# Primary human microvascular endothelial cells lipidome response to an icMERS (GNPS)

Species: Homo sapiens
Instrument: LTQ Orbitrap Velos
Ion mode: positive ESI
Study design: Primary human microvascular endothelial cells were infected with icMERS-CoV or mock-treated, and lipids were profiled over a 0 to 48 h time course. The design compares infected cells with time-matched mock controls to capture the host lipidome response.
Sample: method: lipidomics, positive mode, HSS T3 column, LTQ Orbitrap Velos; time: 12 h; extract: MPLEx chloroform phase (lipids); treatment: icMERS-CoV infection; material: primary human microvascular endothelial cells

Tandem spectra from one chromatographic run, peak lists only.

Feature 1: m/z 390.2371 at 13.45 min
390.2406, 19; 362.2364, 5; 307.1468, 17; 306.1862, 100; 223.0966, 4

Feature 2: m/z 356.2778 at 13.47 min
339.2062, 65; 338.3449, 15; 320.2318, 6; 234.1272, 2; 227.0989, 100

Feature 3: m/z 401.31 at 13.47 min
341.1963, 4; 301.1662, 44; 300.1643, 25; 299.1611, 9; 233.1550, 3; 227.0939, 3; 201.0771, 94; 200.0759, 73; 199.0724, 100; 168.0006, 3; 149.0593, 8; 145.0142, 11; 143.0098, 20; 124.9995, 6; 116.8579, 3; 103.9207, 3; 102.0991, 9; 101.0955, 19; 98.9836, 11

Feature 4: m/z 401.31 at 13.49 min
384.2964, 100; 383.4201, 14; 345.2067, 2; 301.1808, 62; 300.2055, 27; 299.1710, 13; 201.1131, 6; 200.0976, 3; 199.0615, 6

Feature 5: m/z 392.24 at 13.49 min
392.2438, 100; 374.2425, 6; 364.2513, 2; 309.1725, 2; 308.1860, 76; 307.1835, 65; 306.1806, 20; 290.1841, 2; 262.1772, 3

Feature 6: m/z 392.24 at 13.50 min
374.9970, 2; 374.2545, 56; 364.2548, 4; 363.2598, 5; 309.1596, 10; 308.1830, 83; 307.2191, 100; 306.2447, 31; 290.1871, 10; 289.1478, 5; 262.1811, 4; 224.1709, 4; 223.2086, 3

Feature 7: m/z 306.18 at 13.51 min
306.1807, 100; 223.1075, 6; 222.1234, 10; 214.2446, 1; 213.2404, 9; 212.2369, 5; 92.0571, 2; 91.0537, 5

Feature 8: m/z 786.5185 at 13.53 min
769.5944, 100; 768.8851, 11; 726.5568, 6; 227.2119, 22

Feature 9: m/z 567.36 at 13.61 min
559.5835, 2; 558.7197, 3; 550.4257, 16; 549.4435, 6; 537.8419, 7; 511.3497, 6; 509.4065, 2; 486.3306, 11; 485.3083, 100; 445.2867, 4; 385.3760, 3; 324.2535, 4; 301.1040, 13; 289.0823, 4; 202.0970, 3

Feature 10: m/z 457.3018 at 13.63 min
448.7303, 6; 440.3898, 18; 439.3187, 23; 425.3913, 2; 421.3512, 3; 412.4101, 3; 411.2586, 4; 401.2947, 5; 399.2570, 100; 397.3528, 5; 383.3634, 3; 341.2930, 3; 335.3077, 2; 313.2028, 5; 270.9324, 2; 123.1314, 3

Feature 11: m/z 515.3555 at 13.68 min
497.2729, 4; 471.3258, 6; 470.3005, 4; 427.2344, 9; 409.1783, 3; 403.2021, 100; 359.1893, 3; 321.2318, 32; 315.1654, 5; 303.2506, 4; 297.1969, 2; 279.1189, 5; 277.2090, 17; 265.0956, 2; 235.0996, 3; 233.1854, 2; 221.0706, 3; 211.1091, 3; 209.0646, 5; 177.0914, 8; 133.0776, 9

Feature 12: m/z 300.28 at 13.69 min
300.2768, 100; 291.7635, 2; 264.2341, 3; 263.7324, 16; 239.2350, 1; 200.0765, 1; 141.1466, 1; 140.1430, 36; 123.1166, 1

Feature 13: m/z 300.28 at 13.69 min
291.8639, 20; 283.2616, 12; 282.2248, 19; 263.9082, 64; 244.9498, 4; 243.9593, 10; 200.1540, 8; 199.1344, 8; 141.0763, 9; 140.1303, 100

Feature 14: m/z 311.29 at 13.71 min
294.2755, 3; 293.2599, 86; 275.3004, 83; 269.1960, 5; 267.2379, 7; 265.2552, 11; 255.1621, 18; 251.2527, 9; 237.1956, 3; 235.2650, 3; 233.2355, 20; 219.2064, 9; 209.2101, 3; 205.1790, 14; 197.1749, 3; 195.1993, 3; 193.1757, 9; 191.1393, 26; 179.1612, 21; 177.1806, 11; 169.2192, 8; 167.1812, 7; 165.1571, 44; 151.1728, 100; 149.1339, 12; 139.1595, 4; 137.1372, 24; 127.1204, 14; 125.0965, 13; 123.1070, 33; 111.1245, 10; 109.0984, 51; 97.1120, 13; 95.0929, 25; 83.1122, 6; 81.0829, 8

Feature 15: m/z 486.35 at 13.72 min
477.4829, 12; 469.2670, 100; 468.4212, 11; 441.3474, 27; 428.9259, 3; 399.2692, 32; 383.4071, 2; 374.3817, 4; 360.3039, 14; 359.3940, 7; 357.2972, 3; 315.2797, 9; 292.2742, 4; 291.1785, 2; 271.1535, 3; 133.1232, 2

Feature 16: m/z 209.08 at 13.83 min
191.0407, 100; 167.0218, 50; 149.0197, 97; 125.0635, 2; 121.0986, 13

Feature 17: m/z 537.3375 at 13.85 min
529.5376, 6; 528.8770, 18; 528.2298, 27; 523.0504, 4; 521.1127, 4; 520.2941, 100; 519.5522, 83; 518.7738, 11; 507.3696, 6; 505.3066, 10; 504.1469, 17; 501.4195, 10; 492.3301, 5; 488.4067, 4; 481.3378, 5; 479.5072, 10; 478.7762, 4; 477.3656, 20; 474.7101, 24; 463.3383, 5; 461.2817, 7; 453.0399, 6; 449.3140, 8; 448.3491, 4; 447.3880, 4; 437.9695, 14; 437.1272, 79; 433.3896, 4; 428.9952, 5; 425.4570, 7; 421.2980, 6; 419.4692, 4; 407.0971, 4; 281.1491, 7; 249.2074, 6; 209.0273, 4

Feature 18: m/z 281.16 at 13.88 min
263.2732, 56; 245.2611, 15; 239.1572, 3; 235.2207, 6; 225.2274, 3; 223.1920, 8; 221.2482, 2; 207.0912, 100; 206.1655, 50; 205.1411, 23; 165.1757, 2; 155.1636, 2; 151.0493, 13; 150.0225, 10; 149.0405, 9; 137.1746, 3; 123.0886, 3

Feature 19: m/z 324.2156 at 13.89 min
307.2895, 49; 306.2507, 16; 289.3039, 4; 288.2584, 4; 279.1274, 100; 268.2194, 3; 123.0972, 2

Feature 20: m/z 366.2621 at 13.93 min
349.2907, 43; 348.3339, 100; 338.1273, 4; 334.2491, 3; 331.3575, 14; 330.3595, 7; 324.0459, 4; 321.3093, 4; 320.3268, 4; 310.2054, 3; 308.2840, 7; 306.3505, 3; 297.1555, 11; 296.3460, 2; 292.3353, 3; 254.2812, 2; 245.2028, 2

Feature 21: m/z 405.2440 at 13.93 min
375.2507, 62; 321.1914, 10; 303.1808, 100; 291.1937, 20; 219.1239, 3; 170.1411, 39; 169.1333, 9; 135.0665, 3

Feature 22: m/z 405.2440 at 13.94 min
387.3486, 4; 375.9341, 3; 375.3165, 77; 331.2745, 2; 303.2254, 100; 170.1746, 12; 169.1825, 3

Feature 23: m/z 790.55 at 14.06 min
773.5416, 100; 605.5764, 63; 359.3404, 4; 227.1952, 31

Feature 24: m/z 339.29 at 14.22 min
322.2937, 4; 321.2832, 100; 303.2950, 12; 293.3324, 8; 285.3015, 3; 283.1928, 24; 275.2450, 6; 269.1629, 14; 217.1115, 21; 197.1444, 3; 149.1562, 3; 109.1469, 3

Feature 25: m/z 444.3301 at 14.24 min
427.3044, 11; 321.2415, 3; 315.1794, 100; 277.2156, 28; 271.1531, 7; 233.1895, 18; 227.1273, 8; 209.1168, 25; 177.1118, 10; 165.0907, 47; 147.0802, 6; 133.0857, 51; 121.0644, 32

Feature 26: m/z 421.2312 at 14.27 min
421.2311, 100; 403.3202, 1; 376.2586, 29; 363.2854, 2; 321.1427, 37; 227.2001, 1; 221.0543, 7; 203.0439, 4; 186.1358, 2; 185.1283, 1; 149.0594, 1; 146.9814, 14; 123.1166, 1; 109.1008, 1

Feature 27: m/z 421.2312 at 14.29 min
404.3528, 5; 403.3446, 54; 402.7211, 4; 385.4315, 7; 377.2461, 4; 376.2286, 100; 365.3384, 3; 363.2440, 9; 361.3156, 7; 347.3109, 4; 333.2732, 2; 321.1429, 24; 319.2303, 3; 309.2239, 2; 299.2986, 2; 279.2556, 2; 263.2157, 4; 239.2327, 3; 227.1721, 10; 203.1456, 3; 186.1723, 6; 185.1870, 7; 155.1114, 3; 123.0823, 3

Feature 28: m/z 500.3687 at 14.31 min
500.3704, 13; 492.0174, 5; 483.9774, 3; 483.2206, 100; 482.3763, 21; 465.3549, 3; 457.2863, 4; 455.3923, 6; 454.2705, 2; 444.0803, 3; 442.3504, 3; 440.3727, 3; 437.3943, 5; 427.3633, 3; 419.3801, 3; 399.3382, 5; 389.0882, 6; 381.2544, 2; 378.8264, 3; 371.2400, 2; 365.2608, 5; 359.2050, 3

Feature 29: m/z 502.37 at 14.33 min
493.8404, 7; 485.3424, 100; 484.4158, 9; 373.1376, 13; 361.2642, 25

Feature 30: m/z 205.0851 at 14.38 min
187.1570, 25; 177.1439, 15; 149.0494, 100; 147.0919, 5; 135.1187, 51; 123.0564, 5; 107.1467, 3

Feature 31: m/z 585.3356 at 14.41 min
568.4529, 5; 567.4301, 3; 538.3422, 12; 453.3297, 5; 416.2786, 3; 397.3339, 2; 371.2381, 100; 331.2231, 5; 298.1968, 11; 242.2192, 2; 216.1061, 83; 159.0468, 5

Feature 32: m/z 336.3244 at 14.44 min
336.3248, 100; 319.2988, 97; 301.2882, 62; 254.2467, 5; 240.2311, 5; 235.2421, 5; 226.2162, 6; 221.2263, 5; 219.2109, 4; 212.2004, 4; 205.1950, 4; 198.1852, 5; 189.1638, 6; 184.1694, 5; 175.1479, 7; 170.1538, 6; 163.1480, 6; 161.1319, 9; 156.1379, 7; 151.1477, 6; 149.1320, 10; 147.1168, 7; 142.1223, 8; 137.1322, 10; 135.1166, 13; 133.1010, 6; 133.0858, 4; 128.1068, 10; 123.1165, 15; 121.1009, 11; 114.0910, 10; 111.1164, 9; 109.1008, 22; 107.0852, 5; 97.1007, 13; 95.0851, 21

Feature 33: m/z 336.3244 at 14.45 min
319.3347, 100; 318.3892, 10; 301.3387, 33; 280.2884, 4; 254.2551, 3; 252.3084, 3; 238.2675, 3; 212.1250, 4; 198.2352, 3; 196.1426, 5; 195.1944, 5; 156.1825, 2

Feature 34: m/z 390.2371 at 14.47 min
372.2899, 3; 362.2543, 6; 307.1589, 17; 306.2086, 100; 223.1500, 3

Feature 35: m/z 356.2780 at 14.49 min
339.2422, 76; 338.3251, 15; 320.2840, 8; 300.2762, 2; 288.1885, 3; 287.1994, 2; 268.1768, 7; 227.0826, 100

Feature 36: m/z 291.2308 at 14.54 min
273.2451, 100; 255.2081, 10; 245.2245, 12; 235.1392, 4; 229.1729, 3; 217.1836, 2; 207.0949, 3; 195.2184, 2; 179.0556, 2; 167.1308, 3; 151.0586, 15; 149.1346, 3; 147.1879, 3; 133.0663, 3; 89.0990, 2

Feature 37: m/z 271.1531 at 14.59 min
215.1429, 2; 209.1168, 4; 165.0907, 31; 147.0801, 6; 133.0857, 13; 121.0645, 100; 93.0695, 8

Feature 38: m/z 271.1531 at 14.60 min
253.1927, 14; 227.1208, 11; 215.1743, 2; 209.0885, 54; 183.1104, 15; 177.1037, 34; 165.0798, 100; 163.1486, 2; 147.1071, 3; 133.0820, 31; 121.0818, 11; 89.0862, 33

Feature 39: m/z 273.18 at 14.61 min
255.2174, 100; 245.2366, 14; 231.2546, 5; 229.2201, 7; 227.1083, 4; 217.1235, 16; 215.1930, 5; 213.2234, 3; 203.1594, 5; 199.2113, 7; 191.2429, 3; 189.1270, 8; 185.1988, 4; 179.2075, 3; 175.1311, 3; 173.1912, 3; 167.1297, 19; 165.0492, 4; 163.1147, 4; 159.1082, 10; 149.0764, 9; 147.0966, 25; 135.1364, 4; 127.0967, 4; 85.1060, 2

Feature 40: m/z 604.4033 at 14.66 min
595.6545, 5; 587.4548, 100; 586.4335, 10; 569.4690, 6; 560.5017, 3; 559.4305, 48; 546.4138, 3; 511.5863, 2; 492.4832, 13; 491.8323, 3; 475.3853, 2; 465.5711, 4; 461.3392, 2; 447.2943, 20; 353.3711, 2; 321.3178, 4; 279.2496, 3; 277.2310, 6; 235.1367, 3; 205.1405, 3; 165.0797, 3; 133.1732, 2
